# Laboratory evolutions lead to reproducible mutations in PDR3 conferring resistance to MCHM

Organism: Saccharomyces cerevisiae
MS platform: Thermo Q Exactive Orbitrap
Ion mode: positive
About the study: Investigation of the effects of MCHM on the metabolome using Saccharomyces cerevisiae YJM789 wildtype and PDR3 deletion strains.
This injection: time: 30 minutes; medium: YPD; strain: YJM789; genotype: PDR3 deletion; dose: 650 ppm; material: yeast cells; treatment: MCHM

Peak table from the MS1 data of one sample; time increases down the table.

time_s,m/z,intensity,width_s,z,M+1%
58,303.057,2.3e5,6,-,-
58,247.093,1.9e5,6,-,-
58,266.069,1.2e5,5,-,-
58,155.107,8.9e4,8,-,-
58,259.093,1.9e6,6,1,11
58,217.082,9.0e5,5,-,-
58,188.128,6.9e5,6,-,-
58,205.065,5.6e5,5,-,-
58,272.161,1.8e5,6,-,-
58,299.085,1.6e5,7,-,-
58,261.046,1.6e5,4,-,-
58,141.066,1.6e5,5,-,-
58,112.520,1.5e5,10,-,-
58,121.975,1.3e5,14,-,-
58,74.099,1.2e5,4,-,-
58,187.072,1.1e5,8,-,-
58,106.040,1.0e5,9,-,-
58,235.093,9.4e4,3,-,-
58,283.175,6.9e4,3,-,-
59,58.066,2.1e6,2,-,-
59,196.097,1.9e6,6,1,9
59,154.086,6.7e5,7,-,-
59,277.103,4.6e5,6,-,-
59,269.186,3.6e5,11,-,-
59,186.088,3.2e5,4,-,-
59,169.061,3.2e5,5,-,-
59,493.229,2.4e5,10,-,-
59,168.102,1.8e5,14,-,-
59,388.254,1.8e5,30,-,-
59,264.108,1.4e5,4,-,-
59,149.071,1.2e5,8,-,-
59,289.041,1.2e5,6,-,-
59,515.211,8.6e4,3,-,-
59,75.094,7.7e4,7,-,-
60,59.074,1.5e6,3,-,-
60,175.087,9.9e5,4,-,-
60,313.176,6.4e5,5,-,-
60,118.068,6.2e5,4,-,-
60,216.098,4.0e5,5,-,-
60,90.507,3.7e5,7,-,-
60,184.108,2.9e5,4,-,-
60,199.072,1.3e5,4,-,-
60,151.076,1.3e5,6,-,-
60,222.113,1.1e5,6,-,-
60,130.065,1.1e5,11,-,-
61,243.113,2.5e6,6,1,16
61,219.207,8.3e5,6,-,-
61,245.161,7.3e5,5,-,-
61,440.214,5.9e5,6,1,15
61,91.006,4.5e5,6,-,-
61,360.192,4.3e5,4,-,-
61,462.196,2.4e5,7,-,-
61,252.007,1.9e5,4,-,-
61,157.046,1.9e5,18,-,-
61,142.123,1.4e5,6,-,-
61,120.102,1.2e5,7,-,-
61,225.124,9.0e4,6,-,-
62,81.045,1.6e6,38,-,-
62,90.092,6.7e5,11,-,-
62,321.202,3.4e5,5,-,-
62,263.197,3.3e5,5,-,-
62,174.113,3.0e5,6,-,-
62,236.163,2.9e5,5,-,-
62,273.121,2.9e5,6,-,-
62,284.080,2.8e5,10,-,-
62,199.087,2.4e5,3,-,-
62,191.176,1.8e5,5,-,-
62,198.027,1.8e5,6,-,-
62,121.024,1.2e5,7,-,-
62,468.420,1.1e5,10,-,-
62,166.098,9.8e4,7,-,-
62,286.176,9.0e4,5,-,-
62,119.084,2.1e6,6,-,-
62,88.076,1.4e6,32,-,-
62,106.046,5.8e5,61,-,-
62,346.234,5.2e5,3,-,-
62,537.169,5.1e5,3,-,-
62,307.044,4.1e5,6,-,-
62,408.149,3.0e5,5,-,-
62,176.140,2.4e5,5,-,-
62,134.118,2.2e5,14,-,-
62,156.113,1.9e5,6,-,-
62,258.145,1.8e5,3,-,-
62,270.085,1.7e5,5,-,-
62,343.161,1.4e5,11,-,-
62,208.016,9.2e4,9,-,-
63,245.077,8.4e5,4,-,-
63,455.214,6.2e5,6,-,-
63,191.151,5.5e5,5,-,-
63,84.058,3.8e5,10,-,-
63,332.097,3.7e5,4,-,-
63,138.043,3.5e5,5,-,-
63,136.062,3.3e5,6,-,-
63,215.984,3.0e5,6,-,-
63,181.015,2.9e5,20,-,-
63,174.957,2.1e5,8,-,-
63,477.196,1.8e5,4,-,-
63,217.980,1.6e5,13,-,-
63,428.177,1.4e5,5,-,-
63,473.345,1.2e5,34,-,-
63,274.171,1.2e5,5,-,-
64,406.172,2.6e6,3,1,18
64,132.531,2.3e6,15,-,-
64,132.035,7.2e5,14,-,-
64,91.006,6.6e5,21,-,-
64,111.522,6.5e5,13,-,-
64,118.105,6.0e5,8,-,-
64,113.017,4.9e5,14,-,-
64,138.085,4.1e5,5,-,-
64,141.114,4.0e5,20,-,-
64,133.530,3.5e5,12,-,-
64,209.059,3.4e5,4,-,-
64,132.033,3.3e5,14,-,-
64,112.520,3.2e5,12,-,-
64,133.033,2.9e5,8,-,-
64,120.026,2.8e5,9,-,-
64,61.049,2.2e5,18,-,-
64,192.033,2.2e5,4,-,-
64,329.146,1.9e5,6,-,-
64,114.017,1.8e5,12,-,-
64,65.014,1.4e5,27,-,-
64,218.978,1.4e5,18,-,-
64,176.038,1.2e5,9,-,-
64,303.170,1.0e5,6,-,-
64,82.049,8.7e4,10,-,-
65,355.161,1.0e6,5,-,-
65,100.012,8.3e5,25,-,-
65,90.508,6.9e5,12,-,-
65,318.300,3.8e5,3,-,-
65,279.192,3.3e5,6,-,-
65,263.087,2.5e5,5,-,-
65,328.151,2.5e5,4,-,-
65,133.061,2.1e5,5,-,-
66,184.986,1.7e6,26,1,6
66,93.071,1.4e6,5,-,-
66,103.055,1.2e6,5,-,-
66,144.081,1.1e6,5,-,-
66,182.082,8.7e5,5,-,-
66,179.118,8.3e5,5,-,-
66,226.012,6.6e5,20,-,-
66,91.055,6.4e5,5,-,-
66,162.092,5.9e5,5,-,-
66,176.067,4.9e5,3,-,-
66,77.039,4.5e5,5,-,-
66,237.087,4.0e5,3,-,-
66,299.160,3.5e5,4,-,-
66,319.114,3.3e5,4,-,-
66,492.245,3.1e5,3,-,-
66,454.230,2.5e5,6,-,-
66,550.251,2.5e5,5,-,-
66,228.008,2.5e5,27,-,-
66,404.256,2.3e5,3,-,-
66,175.955,1.8e5,14,-,-
66,532.291,1.4e5,10,-,-
66,183.010,1.4e5,17,-,-
66,295.152,1.3e5,6,-,-
66,579.387,1.1e5,10,-,-
66,149.047,1.1e5,4,-,-
66,254.077,1.1e6,5,-,-
66,57.046,6.4e5,13,-,-
66,91.505,2.7e5,18,-,-
66,285.335,1.6e5,22,-,-
66,414.198,1.6e5,4,-,-
66,236.998,1.5e5,11,-,-
66,553.299,1.4e5,4,-,-
66,425.214,1.2e5,5,-,-
66,307.122,1.1e5,6,-,-
67,377.145,1.3e6,6,1,23
67,176.128,4.4e5,3,-,-
67,158.040,2.8e5,15,-,-
67,141.984,2.7e5,18,-,-
67,399.127,2.6e5,4,-,-
67,207.159,1.3e5,31,-,-
67,261.090,1.1e5,3,-,-
67,218.108,1.1e5,8,-,-
67,288.119,1.0e5,6,-,-
68,298.115,2.5e6,3,1,10
68,152.057,1.3e6,4,-,-
68,320.097,4.8e5,3,-,-
68,230.114,3.2e5,3,-,-
68,356.145,2.5e5,3,-,-
69,186.981,7.9e5,22,-,-
69,112.021,6.9e5,18,-,-
69,139.988,6.0e5,21,-,-
69,230.077,4.7e5,3,-,-
69,138.078,3.0e5,10,-,-
69,89.507,2.9e5,7,-,-
69,393.223,2.9e5,4,-,-
69,223.989,2.9e5,16,-,-
69,323.091,2.4e5,7,-,-
69,186.222,2.3e5,34,-,-
69,328.321,2.0e5,16,-,-
69,207.018,1.5e5,14,-,-
69,99.513,1.4e5,13,-,-
69,329.157,1.3e5,10,-,-
69,305.080,1.2e5,8,-,-
69,199.181,1.2e5,56,-,-
69,188.979,1.2e5,9,-,-
69,127.087,1.1e5,10,-,-
69,244.206,1.1e5,10,-,-
69,158.191,1.1e5,5,-,-
69,272.259,1.0e5,12,-,-
69,143.959,1.0e5,6,-,-
69,158.097,9.0e4,6,-,-
70,145.170,7.6e5,31,-,-
70,202.083,3.0e5,6,-,-
70,469.204,2.7e5,10,-,-
70,527.246,2.2e5,4,-,-
70,118.073,1.7e5,3,-,-
70,300.290,1.4e5,32,-,-
70,140.986,1.4e5,15,-,-
70,130.065,1.4e5,12,-,-
70,172.976,1.3e5,11,-,-
70,550.629,1.1e5,11,-,-
70,133.106,8.9e4,6,-,-
70,258.109,2.3e6,4,-,-
70,264.108,1.3e6,4,1,14
70,285.083,6.9e5,3,-,-
70,153.041,4.3e5,4,-,-
70,256.082,3.7e5,6,-,-
70,280.091,3.4e5,3,-,-
70,248.088,2.8e5,3,-,-
70,119.093,1.9e5,7,-,-
71,245.077,1.3e6,3,-,-
71,314.085,1.0e6,6,1,10
71,244.093,9.0e5,6,-,-
71,277.086,3.8e5,5,-,-
71,336.067,3.3e5,5,-,-
71,276.119,3.3e5,4,-,-
71,346.234,3.2e5,4,-,-
71,238.071,2.9e5,5,-,-
71,359.156,2.8e5,3,-,-
71,316.114,2.2e5,3,-,-
71,158.060,1.3e5,7,-,-
71,314.342,8.7e4,6,-,-
72,175.087,1.9e6,9,1,11
72,227.010,2.9e5,18,-,-
72,117.139,2.5e5,21,-,-
72,262.104,1.7e5,3,-,-
72,302.196,1.3e5,28,-,-
72,151.123,1.2e5,11,-,-
72,246.243,1.2e5,12,-,-
72,176.071,1.0e5,6,-,-
72,186.987,9.0e4,13,-,-
73,216.981,3.4e5,22,-,-
73,211.144,3.3e5,23,-,-
73,222.098,2.1e5,4,-,-
73,136.112,1.2e5,15,-,-
73,144.957,1.1e5,9,-,-
73,134.081,9.7e4,10,-,-
74,384.115,2.4e6,3,-,-
74,274.274,4.7e5,18,1,23
74,372.347,2.3e5,17,-,-
74,445.193,1.7e5,4,-,-
74,156.113,1.7e5,6,-,-
74,112.520,1.5e5,5,-,-
74,201.984,1.4e5,5,-,-
74,132.003,1.0e5,9,-,-
74,263.139,1.2e6,4,-,-
74,583.309,2.4e5,3,-,-
74,302.306,2.3e5,17,-,-
74,241.101,1.9e5,10,-,-
74,357.240,1.7e5,28,-,-
74,525.303,1.6e5,6,-,-
74,120.102,1.3e5,6,-,-
74,141.091,1.0e5,30,-,-
75,185.984,1.8e6,19,-,-
75,93.071,1.3e6,5,-,-
75,103.055,1.2e6,5,-,-
75,144.081,1.0e6,5,-,-
75,182.081,1.0e6,6,-,-
75,279.171,7.3e5,7,1,15
75,252.109,7.3e5,3,-,-
75,216.098,7.1e5,4,-,-
75,139.089,5.7e5,4,-,-
75,91.055,5.5e5,6,-,-
75,150.078,5.2e5,4,-,-
75,552.296,4.8e5,5,1,38
75,77.039,3.9e5,6,-,-
75,110.522,3.1e5,14,-,-
75,404.256,2.8e5,5,-,-
75,331.191,2.7e5,24,-,-
75,198.160,2.5e5,10,-,-
75,456.368,2.2e5,7,-,-
75,212.103,2.1e5,8,-,-
75,199.072,1.9e5,3,-,-
75,330.337,1.7e5,14,-,-
75,123.056,1.5e5,22,-,-
75,112.051,1.5e5,47,-,-
75,65.039,1.3e5,4,-,-
75,131.163,1.3e5,10,-,-
75,149.024,1.2e5,7,-,-
75,152.071,1.1e5,8,-,-
75,233.079,1.0e5,7,-,-
75,225.035,8.1e4,6,-,-
76,118.123,1.2e6,17,-,-
76,179.118,7.5e5,5,-,-
76,340.261,5.4e5,15,-,-
76,255.171,4.4e5,9,-,-
76,140.071,3.2e5,8,-,-
76,90.977,2.8e5,15,-,-
76,286.176,2.2e5,6,-,-
76,111.092,1.6e5,14,-,-
76,75.094,1.3e5,10,-,-
76,116.144,1.2e5,11,-,-
76,195.161,1.1e5,3,-,-
76,358.368,1.0e5,10,-,-
76,262.180,1.0e5,13,-,-
77,274.104,1.5e6,4,-,-
77,126.055,1.2e6,11,-,-
77,302.098,7.4e5,4,-,-
77,149.071,4.7e5,11,-,-
77,74.099,2.1e5,6,-,-
77,199.108,2.1e5,14,-,-
77,344.316,1.3e5,16,-,-
77,150.128,1.1e5,13,-,-
77,141.959,1.1e5,4,-,-
78,75.101,1.3e6,15,-,-
78,344.182,2.7e5,3,-,-
78,191.085,1.6e5,7,-,-
78,169.170,1.4e5,6,-,-
78,239.176,1.0e5,6,-,-
78,470.225,2.4e6,3,1,20
78,70.066,2.1e6,6,-,-
78,171.186,1.1e6,9,1,13
78,492.207,5.9e5,3,-,-
78,229.093,4.9e5,4,-,-
78,131.095,4.0e5,6,-,-
78,160.026,2.9e5,10,-,-
78,307.122,2.8e5,8,-,-
78,525.267,2.7e5,3,-,-
78,318.300,2.6e5,5,-,-
78,289.154,2.1e5,7,-,-
78,139.123,2.0e5,14,-,-
78,305.136,1.8e5,14,-,-
78,224.012,1.7e5,16,-,-
78,102.056,1.5e5,17,-,-
78,157.989,1.3e5,19,-,-
79,74.061,2.4e6,18,-,-
79,100.113,1.9e6,11,1,7
79,145.076,1.1e6,3,-,-
79,178.123,4.7e5,16,-,-
79,262.038,4.1e5,4,-,-
79,241.155,4.0e5,7,-,-
79,125.071,3.5e5,10,-,-
79,237.124,3.1e5,3,-,-
79,264.114,2.7e5,8,-,-
79,326.208,2.6e5,3,-,-
79,247.111,2.1e5,4,-,-
79,369.213,2.1e5,4,-,-
79,156.077,1.7e5,16,-,-
79,289.163,1.6e5,25,-,-
79,141.139,1.4e5,12,-,-
79,231.098,1.4e5,7,-,-
79,86.061,1.3e5,28,-,-
79,108.081,1.3e5,14,-,-
79,125.083,1.2e5,14,-,-
79,170.093,1.1e5,6,-,-
79,277.105,8.3e4,8,-,-
80,371.156,1.9e6,4,1,15
80,393.138,6.0e5,4,-,-
80,194.118,4.7e5,10,-,-
80,89.507,4.6e5,11,-,-
80,67.026,4.5e5,3,-,-
80,110.522,4.4e5,5,-,-
80,395.203,4.3e5,3,-,-
80,342.214,4.2e5,4,-,-
80,145.108,4.0e5,21,-,-
80,169.097,3.7e5,3,-,-
80,137.071,2.7e5,5,-,-
80,391.196,2.7e5,4,-,-
80,528.270,2.5e5,6,-,-
80,275.258,1.5e5,16,-,-
80,167.093,1.4e5,4,-,-
80,114.055,1.3e5,10,-,-
80,171.113,1.0e5,5,-,-
81,307.033,1.3e6,3,-,-
81,127.098,1.2e6,5,-,-
81,302.171,9.7e5,3,-,-
81,148.061,6.9e5,26,-,-
81,113.518,6.9e5,15,-,-
81,504.212,6.2e5,3,-,-
81,180.539,4.3e5,9,-,-
81,130.534,3.6e5,19,-,-
81,272.160,3.0e5,4,-,-
81,181.096,2.7e5,5,-,-
81,280.103,2.3e5,3,-,-
81,126.066,2.2e5,5,-,-
81,175.119,1.9e5,10,-,-
81,160.097,1.7e5,6,-,-
81,213.983,1.7e5,12,-,-
81,179.539,1.7e5,3,-,-
81,158.118,1.6e5,5,-,-
81,156.991,1.2e5,20,-,-
82,279.170,1.7e6,3,-,-
82,381.187,8.8e5,2,-,-
82,134.045,7.8e5,22,-,-
82,98.985,7.1e5,14,-,-
82,289.140,6.9e5,2,-,-
82,198.098,5.7e5,5,-,-
